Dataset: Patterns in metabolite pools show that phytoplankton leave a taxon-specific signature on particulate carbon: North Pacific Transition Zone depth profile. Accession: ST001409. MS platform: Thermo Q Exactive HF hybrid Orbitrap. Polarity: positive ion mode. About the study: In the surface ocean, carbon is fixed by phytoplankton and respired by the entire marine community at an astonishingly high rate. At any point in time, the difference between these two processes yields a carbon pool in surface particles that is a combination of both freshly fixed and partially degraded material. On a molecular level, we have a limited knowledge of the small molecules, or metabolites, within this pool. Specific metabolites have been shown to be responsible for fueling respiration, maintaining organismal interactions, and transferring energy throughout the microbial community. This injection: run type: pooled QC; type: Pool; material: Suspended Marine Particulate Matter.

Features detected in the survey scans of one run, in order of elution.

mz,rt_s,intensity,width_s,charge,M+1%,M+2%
187.127,431,1.3e5,107,-,-,-
126.077,431,1.1e5,114,-,-,-
422.184,431,6.4e4,32,-,-,-
145.097,431,6.3e4,19,-,-,-
143.154,431,6.0e4,61,-,-,-
115.050,431,4.6e4,29,-,-,-
176.093,431,4.4e4,7,-,-,-
120.066,431,4.3e4,61,-,-,-
238.914,431,4.2e4,12,-,-,-
294.097,431,4.1e4,11,-,-,-
439.211,431,3.7e4,13,-,-,-
95.086,431,3.2e4,6,-,-,-
106.065,431,2.9e4,5,-,-,-
60.064,431,2.8e4,5,-,-,-
356.938,432,5.2e4,24,-,-,-
142.052,432,4.0e4,15,-,-,-
189.123,433,1.1e5,18,-,-,-
782.238,433,7.8e4,13,-,-,-
229.118,433,5.9e4,68,-,-,-
259.255,433,4.6e4,98,-,-,-
193.144,433,4.5e4,4,-,-,-
71.061,433,4.3e4,6,-,-,-
243.593,433,4.2e4,10,-,-,-
208.108,433,3.9e4,4,-,-,-
446.865,433,3.9e4,14,-,-,-
132.138,433,3.8e4,8,-,-,-
126.086,433,3.7e4,12,-,-,-
382.082,433,3.7e4,8,-,-,-
107.072,434,5.2e4,10,-,-,-
571.151,434,5.0e4,9,-,-,-
104.053,434,4.9e4,4,-,-,-
122.006,434,4.7e4,19,-,-,-
192.123,434,4.3e4,6,-,-,-
218.129,434,3.8e4,7,-,-,-
231.029,435,1.0e5,17,-,-,-
130.050,435,7.8e4,13,-,-,-
508.158,435,6.4e4,8,-,-,-
246.134,435,6.2e4,31,-,-,-
219.124,435,5.0e4,15,-,-,-
82.066,435,4.5e4,26,-,-,-
